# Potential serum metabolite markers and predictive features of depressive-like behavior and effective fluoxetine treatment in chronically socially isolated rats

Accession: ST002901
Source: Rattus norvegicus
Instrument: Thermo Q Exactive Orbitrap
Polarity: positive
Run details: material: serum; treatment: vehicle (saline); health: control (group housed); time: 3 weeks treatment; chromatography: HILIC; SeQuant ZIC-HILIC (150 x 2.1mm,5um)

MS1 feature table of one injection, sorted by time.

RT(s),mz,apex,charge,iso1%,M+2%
243,143.0853,2.6e5,-,-,-
243,138.9943,2.4e5,-,-,-
243,130.0775,1.9e5,-,-,-
243,142.0230,1.8e5,-,-,-
243,101.0374,1.2e5,-,-,-
243,219.1121,1.1e5,-,-,-
243,248.0836,9.8e4,-,-,-
243,182.0363,8.5e4,-,-,-
246,219.0945,1.6e6,-,-,-
246,241.0932,9.7e5,-,-,-
246,238.1187,6.2e5,-,-,-
246,165.0276,5.8e5,-,-,-
246,356.3512,5.6e5,-,-,-
246,238.1221,5.4e5,-,-,-
246,129.0696,5.0e5,-,-,-
246,141.0100,4.7e5,-,-,-
246,428.3722,4.3e5,-,-,-
246,116.0612,3.3e5,-,-,-
246,400.3774,2.8e5,-,-,-
246,144.0930,2.4e5,-,-,-
246,177.0462,1.8e5,-,-,-
246,172.0879,1.6e5,-,-,-
246,130.0648,1.3e5,-,-,-
246,141.0694,9.3e4,-,-,-
246,74.0598,8.0e4,-,-,-
246,495.6518,7.7e4,-,-,-
250,374.3617,1.0e6,1,31,-
250,418.3878,3.2e5,-,-,-
250,181.0526,2.2e5,-,-,-
250,83.0684,9.8e4,-,-,-
253,267.1154,1.2e6,1,16,-
253,104.1068,1.1e6,-,-,-
253,517.3292,9.1e5,1,28,-
253,449.2457,7.2e5,1,28,-
253,240.1135,7.1e5,-,-,-
253,74.0963,4.5e5,-,-,-
253,242.1113,2.7e5,-,-,-
253,101.0707,1.3e5,-,-,-
253,174.0758,1.3e5,-,-,-
253,404.1271,1.2e5,-,-,-
253,222.1843,1.0e5,-,-,-
253,209.0720,9.9e4,-,-,-
253,390.3356,6.6e4,-,-,-
253,137.0707,4.7e4,-,-,-
256,390.3565,1.0e6,1,21,-
256,500.3028,5.8e5,1,36,-
256,168.0652,4.6e5,-,-,-
256,464.2814,4.6e5,1,26,-
256,402.1303,3.3e5,-,-,-
256,230.1747,2.2e5,-,-,-
256,522.2843,1.4e5,1,40,-
256,77.0344,9.4e4,-,-,-
256,184.0601,7.5e4,-,-,-
256,242.2472,6.7e4,-,-,-
256,139.1227,4.0e4,-,-,-
259,272.2578,3.8e5,1,16,-
259,482.2922,2.3e5,1,26,-
259,531.3089,1.8e5,1,29,-
259,244.2266,1.6e5,-,-,-
259,146.0598,1.2e5,-,-,-
259,401.2609,8.4e4,-,-,-
259,490.1910,6.9e4,-,-,-
259,414.1300,5.6e4,-,-,-
259,131.0726,5.2e4,-,-,-
259,293.1402,3.3e4,-,-,-
263,400.1147,1.1e6,1,22,29
263,116.0704,6.6e5,-,-,-
263,505.1924,3.9e5,-,-,-
263,191.0633,3.1e5,-,-,-
263,235.0893,2.4e5,-,-,-
263,132.0805,1.6e5,-,-,-
263,214.2526,1.6e5,-,-,-
263,63.2740,1.5e5,-,-,-
263,120.0806,1.4e5,-,-,-
263,236.0216,1.2e5,-,-,-
263,83.0520,1.2e5,-,-,-
263,232.1543,1.2e5,-,-,-
263,83.0685,1.1e5,-,-,-
263,197.0739,1.1e5,-,-,-
263,180.0473,9.0e4,-,-,-
263,242.0112,5.3e4,-,-,-
263,305.0859,5.0e4,-,-,-
263,211.1075,4.2e4,-,-,-
263,117.0571,3.5e4,-,-,-
263,252.0914,3.4e4,-,-,-
263,164.0398,3.2e4,-,-,-
263,455.2680,3.0e4,-,-,-
263,171.0913,2.8e4,-,-,-
263,124.0872,2.4e4,-,-,-
266,188.2005,9.3e5,-,-,-
266,137.0455,5.3e5,-,-,-
266,83.0576,5.2e5,-,-,-
266,251.0767,3.5e5,-,-,-
266,253.1111,1.7e5,-,-,-
266,256.2625,1.5e5,-,-,-
266,174.0505,1.1e5,-,-,-
266,217.0562,9.4e4,-,-,-
266,304.1285,8.8e4,-,-,-
266,233.1123,8.0e4,-,-,-
266,187.1224,7.7e4,-,-,-
266,253.0480,6.8e4,-,-,-
266,220.0814,5.4e4,-,-,-
266,229.1180,5.2e4,-,-,-
266,103.0630,4.6e4,-,-,-
266,161.1070,4.3e4,-,-,-
266,96.0572,3.0e4,-,-,-
269,178.1335,3.0e5,-,-,-
269,423.2300,2.9e5,1,26,-
269,68.5672,1.4e5,-,-,-
269,132.0442,1.2e5,-,-,-
269,265.1285,8.9e4,-,-,-
269,414.3357,7.7e4,-,-,-
269,83.0808,5.6e4,-,-,-
269,247.0380,3.3e4,-,-,-
269,131.1622,3.0e4,-,-,-
269,447.3820,3.0e4,-,-,-
273,370.3665,1.1e5,-,-,-
273,196.1691,1.0e5,-,-,-
273,244.2629,6.9e4,-,-,-
273,83.0402,6.1e4,-,-,-
273,169.0686,5.9e4,-,-,-
273,278.2105,5.8e4,-,-,-
273,272.1232,5.7e4,-,-,-
273,248.1025,3.9e4,-,-,-
273,208.1329,3.3e4,-,-,-
273,134.0530,3.2e4,-,-,-
273,147.0914,2.8e4,-,-,-
273,188.0702,2.7e4,-,-,-
273,63.0440,2.4e4,-,-,-
276,230.2474,6.9e5,1,16,-
276,334.2942,6.9e5,1,20,-
276,88.0391,6.8e5,-,-,-
276,449.2457,5.3e5,1,26,-
276,175.0863,3.9e5,-,-,-
276,239.1204,3.7e5,1,11,-
276,423.1937,2.8e5,1,25,-
276,329.1091,2.4e5,-,-,-
276,434.3828,1.6e5,-,-,-
276,279.1153,1.1e5,-,-,-
276,498.2873,1.1e5,1,28,-
276,267.1334,1.0e5,-,-,-
276,209.0666,7.1e4,-,-,-
276,228.2319,5.8e4,-,-,-
276,600.3732,5.5e4,-,-,-
276,103.9550,4.0e4,-,-,-
276,133.0520,3.5e4,-,-,-
276,85.0105,2.4e4,-,-,-
276,227.1383,2.3e4,-,-,-
279,138.1275,8.0e5,1,10,-
279,132.1017,7.1e5,-,-,-
279,151.0863,3.8e5,-,-,-
279,248.0693,3.7e5,1,8,-
279,268.1033,3.4e5,-,-,-
279,312.1294,2.7e5,-,-,-
279,163.1227,2.6e5,-,-,-
279,136.0391,2.5e5,-,-,-
279,151.1227,2.4e5,1,11,-
279,150.1275,2.3e5,-,-,-
279,245.0914,2.2e5,1,18,-
279,708.1406,1.7e5,1,28,-
279,180.0876,1.7e5,-,-,-
279,154.0496,1.5e5,-,-,-
279,478.1051,1.4e5,-,-,-
279,169.0757,1.4e5,-,-,-
279,231.0428,1.4e5,-,-,-
279,106.0650,1.3e5,-,-,-
279,317.1851,1.1e5,-,-,-
279,515.3140,1.1e5,1,25,-
279,402.1307,1.1e5,-,-,-
279,285.1434,9.4e4,-,-,-
279,480.2764,6.3e4,-,-,-
279,135.0571,6.1e4,-,-,-
279,462.2660,5.9e4,-,-,-
279,338.2316,5.8e4,-,-,-
279,310.1577,5.4e4,-,-,-
279,461.0786,4.8e4,-,-,-
279,183.0682,4.4e4,-,-,-
279,83.0714,4.3e4,-,-,-
279,60.0809,4.1e4,-,-,-
279,157.0758,4.0e4,-,-,-
279,230.2111,3.9e4,-,-,-
279,378.0774,3.1e4,-,-,-
279,214.0163,3.0e4,-,-,-
279,447.2299,2.5e4,-,-,-
279,168.1226,2.5e4,-,-,-
279,414.3564,2.4e4,-,-,-
283,234.0060,9.1e4,-,-,-
283,251.0324,3.7e4,-,-,-
283,281.0945,2.9e4,-,-,-
283,253.0247,2.8e4,-,-,-
286,406.3516,5.0e5,1,22,-
286,374.0407,8.3e4,-,-,-
286,156.0414,3.5e4,-,-,-
286,215.9956,3.3e4,-,-,-
286,416.3722,2.5e4,-,-,-
289,121.0395,1.0e6,1,7,-
289,306.2630,6.6e5,1,18,-
289,297.1008,4.1e5,1,12,-
289,331.2120,2.6e5,1,25,-
289,184.0966,2.0e5,-,-,-
289,140.0472,1.5e5,-,-,-
289,139.0445,1.4e5,-,-,-
289,209.0724,1.0e5,-,-,-
289,125.1071,9.0e4,-,-,-
289,83.0691,8.0e4,-,-,-
289,296.1420,6.4e4,-,-,-
289,180.1380,5.8e4,-,-,-
289,93.0446,4.7e4,-,-,-
289,276.0972,3.5e4,-,-,-
289,160.1329,3.4e4,-,-,-
289,257.9798,3.4e4,-,-,-
289,282.2784,3.2e4,-,-,-
289,134.0709,2.6e4,-,-,-
289,167.1176,2.4e4,-,-,-
292,240.1143,1.5e6,1,14,33
292,137.0456,4.5e5,-,-,-
292,191.0811,2.8e5,-,-,-
292,308.1167,1.8e5,-,-,-
292,372.3462,1.0e5,-,-,-
292,176.1642,8.3e4,-,-,-
292,252.1950,7.6e4,-,-,-
292,199.1438,5.7e4,-,-,-
292,370.3307,4.5e4,-,-,-
292,260.2214,4.5e4,-,-,-
292,345.1218,3.8e4,-,-,-
292,200.2006,3.6e4,-,-,-
292,216.2320,3.4e4,-,-,-
292,318.1892,3.1e4,-,-,-
292,586.3572,2.4e4,-,-,-
292,256.1751,2.3e4,-,-,-
299,219.1739,1.2e6,1,16,-
299,116.0704,8.5e5,-,-,-
299,225.1229,6.6e5,1,11,-
299,334.2942,6.6e5,1,21,-
299,243.1333,2.5e5,1,12,-
299,280.1536,1.7e5,-,-,-
299,378.3204,1.1e5,-,-,-
299,484.1810,8.2e4,-,-,-
299,423.2741,7.5e4,2,43,-
299,301.1386,6.0e4,-,-,-
299,137.0587,5.3e4,-,-,-
299,279.0970,3.2e4,-,-,-
299,192.0766,3.0e4,-,-,-
299,189.0793,2.7e4,-,-,-
299,145.0687,2.6e4,-,-,-
302,177.0391,7.5e5,1,7,-
302,194.0656,7.4e5,1,7,-
302,204.1380,6.1e5,1,13,-
302,325.0845,4.1e5,1,14,-
302,162.0547,3.2e5,-,-,-
302,291.0485,2.1e5,-,-,-
302,170.1172,2.0e5,-,-,-
302,129.0180,1.7e5,-,-,-
302,340.2507,1.6e5,-,-,-
302,199.0210,1.4e5,-,-,-
302,149.1071,1.3e5,-,-,-
302,173.0959,1.1e5,-,-,-
302,585.2696,1.0e5,-,-,-
302,180.1016,9.4e4,-,-,-
302,564.0637,9.4e4,-,-,-
302,250.0375,9.4e4,-,-,-
302,347.0664,9.2e4,-,-,-
302,141.0180,8.0e4,-,-,-
302,458.2007,5.8e4,-,-,-
302,124.0755,5.4e4,-,-,-
302,95.0126,4.7e4,-,-,-
302,421.0569,4.7e4,-,-,-
302,296.0038,4.6e4,-,-,-
302,113.0231,4.2e4,-,-,-
302,274.0221,3.8e4,-,-,-
302,240.1953,3.7e4,-,-,-
302,256.2627,3.5e4,-,-,-
302,149.0420,2.7e4,-,-,-
302,111.0075,2.7e4,-,-,-
302,614.4241,2.4e4,-,-,-
306,283.1104,2.1e5,1,15,-
306,156.1381,8.8e4,-,-,-
306,244.2630,4.9e4,-,-,-
306,61.0415,4.3e4,-,-,-
306,572.3421,4.0e4,-,-,-
306,150.0911,3.0e4,-,-,-
306,83.0394,2.6e4,-,-,-
309,231.0971,1.1e5,-,-,-
309,537.1333,7.5e4,-,-,-
309,174.1850,7.0e4,-,-,-
309,274.0777,4.5e4,-,-,-
309,450.3775,3.9e4,-,-,-
309,308.1696,3.1e4,-,-,-
312,129.0656,2.8e5,-,-,-
312,267.0968,1.8e5,-,-,-
312,214.1797,1.7e5,-,-,-
312,120.0442,1.6e5,-,-,-
312,247.0918,1.4e5,-,-,-
312,187.1074,8.1e4,-,-,-
312,269.0738,5.6e4,-,-,-
312,202.1433,5.4e4,-,-,-
312,115.0501,5.1e4,-,-,-
312,288.2525,5.0e4,-,-,-
312,186.1485,4.7e4,-,-,-
312,412.1624,4.4e4,-,-,-
312,100.0214,2.1e4,-,-,-
315,104.1068,1.7e6,1,6,-
315,211.0686,1.4e6,1,7,-
315,229.1179,8.8e5,1,10,-
315,74.0963,5.9e5,-,-,-
315,150.0547,4.8e5,1,10,-
315,247.1283,4.2e5,1,10,-
315,137.1071,4.2e5,1,7,-
315,171.0761,4.2e5,1,8,-
315,172.0601,3.3e5,1,6,-
315,560.4297,2.5e5,1,38,-
315,269.1102,2.1e5,-,-,-
315,350.2892,1.1e5,-,-,-
315,148.1118,1.0e5,-,-,-
315,294.1692,8.7e4,-,-,-
315,100.1118,6.5e4,-,-,-
315,227.0424,6.5e4,-,-,-
315,190.1070,6.2e4,-,-,-
315,278.0935,5.8e4,-,-,-
315,147.0762,5.1e4,-,-,-
315,284.1306,5.0e4,-,-,-
315,182.0809,4.2e4,-,-,-
315,102.0370,4.0e4,-,-,-
315,114.1276,3.8e4,-,-,-
315,143.0813,3.7e4,-,-,-
315,176.1179,3.4e4,-,-,-
315,122.0598,3.4e4,-,-,-
315,272.1850,3.2e4,-,-,-
315,220.0998,2.9e4,-,-,-
315,170.0809,2.8e4,-,-,-
315,129.1384,2.8e4,-,-,-
315,87.0997,2.7e4,-,-,-
315,174.0759,2.6e4,-,-,-
315,289.0787,2.2e4,-,-,-
315,226.0895,2.1e4,-,-,-
319,377.1446,1.0e6,1,17,-
319,124.1119,4.5e5,1,11,-
319,253.1176,4.4e5,1,14,-
319,271.1282,1.8e5,-,-,-
319,111.0551,5.2e4,-,-,-
319,188.1279,5.1e4,-,-,-
319,384.3461,4.8e4,-,-,-
319,151.0962,4.6e4,-,-,-
319,130.0609,4.2e4,-,-,-
319,338.3408,4.0e4,-,-,-
319,156.0652,3.9e4,-,-,-
319,371.3704,3.1e4,-,-,-
319,169.0968,2.7e4,-,-,-
319,233.0505,2.7e4,-,-,-
319,142.0860,2.6e4,-,-,-
319,359.1589,2.1e4,-,-,-
322,144.9819,1.2e6,-,-,-
322,116.0704,7.9e5,-,-,-
322,183.0683,4.8e5,1,9,5
322,98.0599,3.0e5,-,-,-
322,86.0598,2.9e5,-,-,-
322,206.0842,2.9e5,1,10,-
322,538.4819,1.8e5,1,37,-
322,138.0911,1.4e5,-,-,-
322,399.1263,9.7e4,-,-,-
322,228.1954,9.4e4,-,-,-
322,395.1440,8.9e4,1,24,-
322,162.0758,6.9e4,-,-,-
322,210.0912,6.8e4,-,-,-
322,165.0577,5.4e4,-,-,-
322,292.1902,5.1e4,-,-,-
322,453.2041,5.0e4,-,-,-
322,318.2267,4.4e4,-,-,-
322,222.1485,4.2e4,-,-,-
322,205.0502,3.5e4,-,-,-
322,85.0395,3.4e4,-,-,-
322,286.3099,2.9e4,-,-,-
322,132.0112,2.9e4,-,-,-
322,97.0395,2.6e4,-,-,-
322,296.0425,2.5e4,-,-,-
322,232.1541,2.4e4,-,-,-
322,208.1328,2.3e4,-,-,-
322,274.1642,2.3e4,-,-,-
322,377.1696,2.2e4,-,-,-
322,165.1020,2.1e4,-,-,-
322,138.0547,2.1e4,-,-,-
322,230.0453,2.1e4,-,-,-
325,512.4664,5.6e5,1,35,-
325,158.1173,2.5e5,-,-,-
325,165.1384,2.1e5,-,-,-
325,196.1693,1.1e5,-,-,-
325,134.0962,1.0e5,-,-,-
325,378.3204,1.0e5,-,-,-
325,234.2058,9.2e4,-,-,-
325,315.9727,6.6e4,-,-,-
325,160.1330,5.9e4,-,-,-
325,122.0268,5.7e4,-,-,-
325,191.0448,3.0e4,-,-,-
329,510.4506,2.4e5,1,37,-
332,113.0344,1.6e6,1,5,-
332,232.1287,1.3e6,1,9,-
332,329.1269,8.6e5,1,14,5
332,245.0762,8.3e5,1,9,-
332,281.1060,6.4e5,1,10,-
332,215.1022,4.7e5,1,10,-
